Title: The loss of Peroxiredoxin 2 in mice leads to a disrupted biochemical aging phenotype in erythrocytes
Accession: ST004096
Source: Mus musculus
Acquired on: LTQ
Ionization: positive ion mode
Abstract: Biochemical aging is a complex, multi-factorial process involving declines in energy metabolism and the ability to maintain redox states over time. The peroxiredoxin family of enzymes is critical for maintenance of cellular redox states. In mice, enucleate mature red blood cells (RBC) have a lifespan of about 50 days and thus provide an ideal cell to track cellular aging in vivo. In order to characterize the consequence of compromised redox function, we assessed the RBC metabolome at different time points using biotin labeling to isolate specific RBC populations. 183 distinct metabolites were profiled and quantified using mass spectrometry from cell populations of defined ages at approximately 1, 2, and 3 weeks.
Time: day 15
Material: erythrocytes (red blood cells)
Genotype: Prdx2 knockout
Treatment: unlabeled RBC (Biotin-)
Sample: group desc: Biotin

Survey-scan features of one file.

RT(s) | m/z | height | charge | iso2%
44 | 132.1 | 5.4e5 | - | -
45 | 116.1 | 5.1e5 | - | -
45 | 162.1 | 1.3e5 | - | -
48 | 230.1 | 1.0e6 | 1 | 5
48 | 457.1 | 2.3e5 | 1 | -
48 | 459.1 | 9.6e4 | 1 | 11
54 | 160.1 | 2.3e6 | 1 | 1
59 | 118.1 | 3.3e5 | - | -
63 | 204.1 | 6.8e6 | 1 | 1
65 | 170.1 | 1.1e7 | 1 | 1
65 | 338.8 | 2.6e5 | 1 | 4
66 | 348.1 | 2.4e6 | 1 | 2
66 | 694.8 | 2.0e5 | - | -
68 | 153.1 | 3.6e7 | 1 | 5
68 | 304.8 | 7.8e5 | 1 | 13
68 | 338.1 | 4.2e5 | 1 | 9
68 | 304.0 | 2.4e5 | - | -
68 | 150.1 | 6.3e5 | - | -
68 | 151.2 | 1.5e5 | - | -
69 | 114.1 | 3.0e5 | 1 | -
70 | 308.1 | 1.9e7 | 1 | 5
70 | 614.8 | 1.4e6 | 1 | 15
70 | 921.8 | 4.4e5 | - | -
70 | 923.6 | 9.8e4 | - | -
70 | 123.1 | 4.6e6 | 1 | -
71 | 443.5 | 1.0e5 | 1 | 10
71 | 137.1 | 7.1e5 | 1 | -
74 | 664.0 | 1.3e6 | 1 | 5
74 | 332.7 | 1.5e5 | - | -
75 | 262.1 | 3.1e5 | 1 | 4
76 | 202.2 | 2.0e5 | 1 | -
78 | 124.1 | 1.0e6 | 1 | -
78 | 107.1 | 6.6e5 | 1 | -
79 | 138.9 | 3.8e5 | 1 | -
79 | 130.1 | 3.1e5 | 1 | -
79 | 146.9 | 1.9e5 | 1 | -
81 | 307.2 | 2.0e7 | 1 | 1
81 | 186.1 | 1.1e7 | 1 | 1
81 | 613.2 | 6.4e6 | 1 | 16
81 | 919.1 | 3.9e5 | - | -
81 | 185.1 | 3.4e5 | - | -
81 | 182.2 | 1.9e5 | 1 | -
81 | 919.7 | 1.7e5 | - | -
84 | 238.1 | 1.2e5 | 1 | -
85 | 218.1 | 1.3e6 | 1 | 2
86 | 322.1 | 1.1e5 | 1 | -
87 | 132.1 | 6.2e5 | 1 | 4
90 | 138.2 | 1.1e5 | - | -
90 | 135.1 | 3.9e7 | 1 | 1
90 | 268.9 | 1.1e6 | 1 | 2
90 | 268.2 | 1.9e5 | - | -
90 | 528.9 | 1.2e5 | 1 | 8
90 | 195.0 | 9.7e4 | - | -
91 | 132.2 | 9.0e5 | 1 | -
91 | 262.2 | 9.4e4 | 1 | -
93 | 126.1 | 1.8e5 | - | -
97 | 169.1 | 1.2e5 | - | -
99 | 182.1 | 1.3e5 | - | -
100 | 168.1 | 1.0e5 | - | -
102 | 191.1 | 1.5e5 | - | -
108 | 191.1 | 2.3e5 | 1 | -
111 | 174.1 | 2.6e7 | 1 | 1
111 | 347.0 | 9.9e5 | 1 | 1
111 | 172.3 | 1.7e5 | - | -
111 | 346.2 | 1.7e5 | - | -
112 | 247.1 | 1.9e5 | 1 | -
113 | 166.1 | 6.4e5 | 1 | -
114 | 100.1 | 1.1e5 | - | -
118 | 436.1 | 1.3e5 | 1 | 8
118 | 212.0 | 1.2e5 | - | -
119 | 226.0 | 2.0e5 | 1 | -
119 | 231.1 | 9.7e4 | - | -
119 | 195.9 | 1.5e5 | - | -
123 | 220.1 | 3.3e5 | 1 | 4
125 | 205.1 | 1.7e5 | 1 | -
128 | 279.9 | 9.3e4 | - | -
130 | 129.1 | 9.7e4 | - | -
133 | 210.1 | 2.0e7 | 1 | 2
133 | 419.0 | 1.2e6 | 1 | 4
135 | 298.1 | 1.3e5 | 1 | -
135 | 205.1 | 2.0e5 | - | -
136 | 130.2 | 1.2e6 | 1 | -
136 | 270.0 | 2.4e5 | 1 | -
139 | 240.1 | 1.0e5 | - | -
149 | 114.1 | 5.4e5 | 1 | -
150 | 314.1 | 2.7e5 | 1 | 4
154 | 197.0 | 3.1e5 | - | -
154 | 198.1 | 9.8e4 | - | -
156 | 261.2 | 1.5e5 | 1 | -
156 | 360.0 | 1.4e5 | 1 | 6
156 | 192.1 | 1.1e5 | 1 | -
156 | 169.1 | 4.0e6 | - | -
156 | 186.0 | 2.3e6 | - | -
156 | 170.1 | 1.0e6 | 1 | -
156 | 187.0 | 5.9e5 | 1 | -
156 | 191.1 | 3.5e5 | - | -
156 | 359.0 | 2.0e5 | - | -
156 | 336.8 | 1.1e5 | - | -
156 | 168.2 | 7.9e5 | - | -
157 | 352.8 | 1.2e5 | - | -
157 | 390.9 | 4.2e5 | 1 | 7
157 | 385.7 | 2.8e5 | 1 | 5
157 | 640.5 | 1.3e5 | 1 | 9
158 | 185.1 | 9.8e6 | - | -
158 | 368.8 | 2.4e6 | 1 | 3
158 | 201.9 | 2.3e6 | 1 | -
158 | 457.1 | 1.3e6 | 1 | 11
158 | 385.3 | 5.2e5 | - | -
158 | 201.2 | 4.5e5 | - | -
158 | 207.1 | 4.4e5 | 1 | -
158 | 367.9 | 4.3e5 | - | -
158 | 390.2 | 1.1e5 | - | -
158 | 605.9 | 9.6e4 | 1 | 21
162 | 358.1 | 2.1e5 | 1 | 3
163 | 195.9 | 1.3e5 | - | -
164 | 200.0 | 5.1e7 | 1 | -
164 | 202.0 | 1.6e7 | 1 | 1
164 | 398.7 | 1.3e6 | 1 | -
164 | 593.8 | 1.7e5 | 1 | 27
165 | 400.6 | 7.6e5 | 1 | 14
165 | 398.1 | 1.8e5 | - | -
165 | 594.2 | 1.1e5 | 1 | -
171 | 402.1 | 1.7e5 | 1 | 4
177 | 244.0 | 1.2e7 | 1 | -
177 | 246.0 | 1.1e7 | 1 | 1
177 | 488.6 | 2.1e5 | 1 | -
177 | 486.6 | 1.5e5 | - | -
177 | 490.6 | 1.3e5 | 1 | 2
177 | 639.3 | 9.9e4 | 1 | -
177 | 637.6 | 9.4e4 | - | -
179 | 195.9 | 2.4e5 | - | -
179 | 197.1 | 2.1e5 | - | -
180 | 446.2 | 1.3e5 | 1 | 3
187 | 299.1 | 8.0e5 | 1 | 11
188 | 490.2 | 1.1e5 | 1 | -
190 | 234.0 | 5.4e6 | 1 | 2
190 | 239.1 | 6.2e5 | 1 | -
190 | 454.9 | 5.7e5 | 1 | 4
190 | 449.7 | 2.5e5 | 1 | 5
190 | 449.0 | 9.2e4 | - | -
191 | 217.1 | 2.0e6 | 1 | 2
191 | 139.2 | 1.5e5 | 1 | -
195 | 442.1 | 1.1e5 | 1 | 17
196 | 327.1 | 3.8e5 | 1 | 14
203 | 394.4 | 1.0e5 | - | -
204 | 151.1 | 1.5e6 | 1 | 3
204 | 173.0 | 1.3e5 | - | -
213 | 166.1 | 1.2e5 | - | -
213 | 199.0 | 4.1e6 | 1 | 2
213 | 182.2 | 2.1e6 | 1 | 3
213 | 204.1 | 5.4e5 | 1 | -
213 | 378.7 | 1.7e5 | 1 | -
213 | 361.8 | 1.4e5 | - | -
213 | 446.9 | 1.2e5 | - | -
213 | 383.9 | 9.8e4 | - | -
213 | 596.9 | 9.2e4 | - | -
213 | 197.9 | 1.6e7 | - | -
213 | 181.1 | 7.9e6 | - | -
213 | 203.1 | 1.7e6 | - | -
213 | 136.2 | 2.7e5 | - | -
213 | 377.0 | 2.3e5 | - | -
213 | 382.9 | 2.0e5 | - | -
213 | 315.0 | 1.3e5 | - | -
213 | 240.0 | 1.0e5 | - | -
213 | 579.1 | 9.2e4 | - | -
214 | 180.2 | 9.5e5 | - | -
214 | 135.2 | 9.2e5 | - | -
214 | 377.8 | 3.2e5 | - | -
214 | 360.7 | 2.8e5 | - | -
214 | 445.9 | 1.7e5 | - | -
214 | 179.2 | 1.2e5 | - | -
214 | 202.1 | 2.0e5 | - | -
218 | 394.5 | 1.3e5 | - | -
219 | 173.0 | 1.4e5 | - | -
226 | 316.0 | 1.5e5 | 1 | 13
228 | 150.1 | 1.3e6 | - | -
228 | 151.1 | 4.8e5 | - | -
228 | 167.0 | 1.6e5 | - | -
228 | 172.1 | 1.1e5 | - | -
228 | 417.3 | 1.1e5 | - | -
228 | 149.0 | 1.3e5 | - | -
228 | 394.5 | 1.1e5 | - | -
229 | 378.0 | 1.7e5 | - | -
229 | 377.1 | 1.4e5 | - | -
235 | 361.1 | 1.4e5 | 1 | 11
235 | 206.1 | 9.3e4 | - | -
237 | 319.9 | 1.7e5 | - | -
237 | 288.2 | 2.5e6 | 1 | 2
237 | 318.9 | 2.6e5 | - | -
237 | 324.3 | 1.5e5 | 1 | 17
237 | 301.2 | 1.2e5 | - | -
237 | 302.1 | 1.1e5 | - | -
238 | 318.1 | 9.3e4 | - | -
251 | 211.9 | 1.6e6 | - | -
251 | 213.0 | 4.4e5 | 1 | -
251 | 195.1 | 4.3e5 | - | -
251 | 195.9 | 1.9e5 | - | -
251 | 217.1 | 1.5e5 | - | -
251 | 194.5 | 1.2e5 | - | -
254 | 278.2 | 1.1e7 | 1 | 2
